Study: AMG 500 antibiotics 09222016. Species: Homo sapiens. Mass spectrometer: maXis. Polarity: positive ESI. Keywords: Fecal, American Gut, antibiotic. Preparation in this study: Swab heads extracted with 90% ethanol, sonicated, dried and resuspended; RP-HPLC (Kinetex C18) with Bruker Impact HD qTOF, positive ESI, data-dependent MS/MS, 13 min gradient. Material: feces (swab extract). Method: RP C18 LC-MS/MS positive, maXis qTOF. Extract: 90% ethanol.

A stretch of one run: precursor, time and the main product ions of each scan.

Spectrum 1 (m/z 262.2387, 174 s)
WEAK (≤ 5 %): 81.0734,88.1207,102.0940,121.1037,125.0996,159.0815,163.1457,191.1247,198.1689,199.1687,201.2092,232.1116,249.1015 | MEDIUM (5–25 %): 88.0782,244.2200 | STRONG (25–60 %): 200.2002 | VERY STRONG (> 60 %): 262.2396

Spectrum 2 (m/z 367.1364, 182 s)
MEDIUM (5–25 %): 79.0531,84.0921,171.1305,177.0538,183.1161,188.9359,199.1162,217.1964,218.2005,233.0587,234.1870,240.1191,262.0542,276.1826,307.1249,350.2416,365.1340 | VERY STRONG (> 60 %): 367.1389

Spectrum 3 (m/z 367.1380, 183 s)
MEDIUM (5–25 %): 95.0857,107.0911,117.0700,139.1165,141.0732,150.0939,189.1277,200.0764,205.0980,210.0997,225.0880,285.0005,287.1903,320.2214,338.7307,340.6657,364.2184 | VERY STRONG (> 60 %): 367.1350

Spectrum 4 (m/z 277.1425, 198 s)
WEAK (≤ 5 %): 123.1127 | MEDIUM (5–25 %): 96.0912,99.9903,120.0848,123.0854,171.1369,213.9273,229.0415,233.1795,236.0799,258.2287,275.1566 | VERY STRONG (> 60 %): 277.1398

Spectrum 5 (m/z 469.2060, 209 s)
WEAK (≤ 5 %): 79.0561,128.0633,131.0864,143.0351,187.1512,349.1647,410.1883 | MEDIUM (5–25 %): 91.0560,105.0714,119.0868,148.1215,347.1877,407.2061,408.2107 | STRONG (25–60 %): 147.1179,409.1877 | VERY STRONG (> 60 %): 467.2272,469.2055

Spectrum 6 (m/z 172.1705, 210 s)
MEDIUM (5–25 %): 115.0564,143.9722,148.0187,158.0731 | VERY STRONG (> 60 %): 172.1713

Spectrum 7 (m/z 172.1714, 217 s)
MEDIUM (5–25 %): 96.0674,102.0919,105.0465,147.9765 | VERY STRONG (> 60 %): 172.1730

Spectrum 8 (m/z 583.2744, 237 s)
WEAK (≤ 5 %): 79.0561,131.0867,139.1095,145.1071,341.2065,463.2233,580.2887 | MEDIUM (5–25 %): 89.0617,117.0727,119.0839,133.0997,201.1657,401.2339,403.2039,521.2756,523.2465 | STRONG (25–60 %): 581.2966 | VERY STRONG (> 60 %): 583.2748

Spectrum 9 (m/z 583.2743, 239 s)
WEAK (≤ 5 %): 81.0711,89.0609,105.0715,143.0873,175.1125,463.2246,524.2543 | MEDIUM (5–25 %): 131.0875,133.0913,145.1024,147.1176,159.1144,343.1937,403.2042,521.2744,523.2517 | VERY STRONG (> 60 %): 581.2935,583.2750

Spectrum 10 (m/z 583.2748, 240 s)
WEAK (≤ 5 %): 95.0863,105.0710,133.0872,135.1187,145.1024,147.1159,159.1180,239.2389,259.2051,283.2052,401.2289,463.2297,580.2841 | MEDIUM (5–25 %): 461.2585,521.2745,523.2497 | VERY STRONG (> 60 %): 581.2941,583.2749

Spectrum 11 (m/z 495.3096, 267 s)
WEAK (≤ 5 %): 109.1015,161.1313,230.0438,381.1902 | MEDIUM (5–25 %): 81.0712,83.0852,95.0870,119.0868,121.1023,123.1181,135.1235,137.1349,377.2296,437.2517 | STRONG (25–60 %): 173.0219,229.0468 | VERY STRONG (> 60 %): 98.9858,155.0125

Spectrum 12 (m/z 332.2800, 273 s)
WEAK (≤ 5 %): 136.1207,151.0953,160.0950,189.0897,208.0913,229.1214,242.2525,246.2448,247.2079,313.2081 | MEDIUM (5–25 %): 81.0362,130.0862,135.0515,198.2277,227.1966,292.1721 | VERY STRONG (> 60 %): 87.0455,332.2806

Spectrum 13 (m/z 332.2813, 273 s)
WEAK (≤ 5 %): 125.0946,151.1468,160.0892,215.1272,229.2161,239.2386,312.2524 | MEDIUM (5–25 %): 103.0541,104.0718,129.0766,215.1687,227.2001,230.1909,244.0799,270.2503,330.1587 | VERY STRONG (> 60 %): 87.0451,332.2816

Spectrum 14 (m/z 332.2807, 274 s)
WEAK (≤ 5 %): 95.0869,271.2252,297.2368 | MEDIUM (5–25 %): 81.0737,96.0920,104.0740,107.0896,121.0626,129.0719,130.0862,151.1512,227.2038,228.2075,242.2564,284.2599,285.2665 | VERY STRONG (> 60 %): 87.0451,332.2805

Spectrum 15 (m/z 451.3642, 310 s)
WEAK (≤ 5 %): 257.2437,363.3219 | MEDIUM (5–25 %): 85.1029,99.1200,107.0719,113.1313,117.0946,134.0925,151.0750,169.1951,177.1124,195.1245,213.2208,239.1534,283.1758,451.3633 | VERY STRONG (> 60 %): 89.0609,133.0870

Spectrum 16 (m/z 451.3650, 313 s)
WEAK (≤ 5 %): 326.2749 | MEDIUM (5–25 %): 85.1025,90.0667,97.1031,99.1055,113.1312,117.0904,169.1961,177.1130,191.1087,225.0720,239.1524,257.2491,363.3089,451.3712 | STRONG (25–60 %): 283.1762 | VERY STRONG (> 60 %): 89.0608,133.0879

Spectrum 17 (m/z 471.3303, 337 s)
WEAK (≤ 5 %): 85.1039,102.0695,124.0845,144.0775,155.0959,165.0951,166.0906,177.1153,188.1051,233.2289,309.1910,315.1855,333.1980,377.2174,468.3031 | MEDIUM (5–25 %): 89.0612,133.0873 | VERY STRONG (> 60 %): 471.3310

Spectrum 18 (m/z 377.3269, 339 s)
WEAK (≤ 5 %): 86.1074,90.0624,91.0725,113.1352,117.0934,141.1647,227.2314,256.2359 | MEDIUM (5–25 %): 85.1028,107.0706,151.0971,177.1122,183.2089,255.2358,377.3273 | STRONG (25–60 %): 133.0872,195.1237 | VERY STRONG (> 60 %): 89.0613

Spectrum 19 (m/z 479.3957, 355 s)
WEAK (≤ 5 %): 83.0864,97.1029,99.1184,117.0904,284.2664,285.2783,479.3964 | MEDIUM (5–25 %): 85.1028,90.0651,107.0722,113.1322,134.0903,197.2268,283.1764 | STRONG (25–60 %): 177.1133,283.2632 | VERY STRONG (> 60 %): 89.0611,133.0871

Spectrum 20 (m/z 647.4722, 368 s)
WEAK (≤ 5 %): 89.0609,133.0896,407.1930,587.4140 | MEDIUM (5–25 %): 283.2651,645.4216 | VERY STRONG (> 60 %): 647.4727

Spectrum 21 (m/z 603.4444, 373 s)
WEAK (≤ 5 %): 89.0610,283.2651,363.1644,543.3887,544.3871 | MEDIUM (5–25 %): 601.3933 | VERY STRONG (> 60 %): 603.4457

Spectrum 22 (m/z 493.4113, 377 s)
WEAK (≤ 5 %): 83.0863,99.1196,103.0401,111.1209,113.1331,141.1647,221.1417,239.1511,253.1294,493.4125 | MEDIUM (5–25 %): 85.1025,107.0711,177.1131,283.1752,284.2687 | STRONG (25–60 %): 133.0861 | VERY STRONG (> 60 %): 89.0608,283.2637

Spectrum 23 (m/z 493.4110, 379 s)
WEAK (≤ 5 %): 85.1022,177.1127 | MEDIUM (5–25 %): 89.0607,133.0865,284.2657 | VERY STRONG (> 60 %): 283.2637

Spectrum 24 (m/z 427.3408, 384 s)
WEAK (≤ 5 %): 165.0937,198.1280,283.2665,289.2321 | MEDIUM (5–25 %): 425.2892 | VERY STRONG (> 60 %): 427.3399

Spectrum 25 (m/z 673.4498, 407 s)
WEAK (≤ 5 %): 79.0557,87.0469,95.0873,103.0415,126.0571,193.1971,283.2681,305.1587,311.2916,312.2984,363.1627,389.1786,407.1895,408.1855,617.4483 | MEDIUM (5–25 %): 615.4442,616.4481 | VERY STRONG (> 60 %): 673.4481

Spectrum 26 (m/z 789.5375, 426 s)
WEAK (≤ 5 %): 87.0471,89.0620,95.0880,101.0614,117.0910,133.0907,135.1176,184.0720,313.3057,329.1960,785.5377,785.5894,786.5424,786.5834,787.5833 | MEDIUM (5–25 %): 311.2952,312.3002 | VERY STRONG (> 60 %): 789.5335

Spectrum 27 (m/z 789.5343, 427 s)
WEAK (≤ 5 %): 87.0452,101.0619,133.0847,175.1357,185.0770,295.2382,313.3032,505.2647,611.4263,729.5107,786.5484,786.5929,787.5581,787.6014 | MEDIUM (5–25 %): 311.2963,312.2989,785.5403 | VERY STRONG (> 60 %): 789.5342

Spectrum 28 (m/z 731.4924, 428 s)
WEAK (≤ 5 %): 89.0619,133.0883,135.1011,177.1143,184.0752,201.1717,313.2935,447.2248,685.4822,712.5740,727.5508,728.4993,728.5516,729.5189,729.5833 | MEDIUM (5–25 %): 311.2985,312.2993 | VERY STRONG (> 60 %): 731.4926

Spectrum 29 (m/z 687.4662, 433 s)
WEAK (≤ 5 %): 81.0714,87.0432,177.1118,311.2923,312.3012,313.2917,385.3768,551.4343,641.4750,666.6329,667.6553,684.5107,684.5566,685.4581,685.5464 | VERY STRONG (> 60 %): 687.4661

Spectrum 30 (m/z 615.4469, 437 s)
WEAK (≤ 5 %): 93.0713,117.0934,137.1360,171.1017,275.1161,303.1058,311.2997,331.1750,332.1721,399.2523,439.3442,541.3102,541.9420,542.3814,612.5558 | MEDIUM (5–25 %): 541.3781 | STRONG (25–60 %): 613.3978 | VERY STRONG (> 60 %): 615.4457
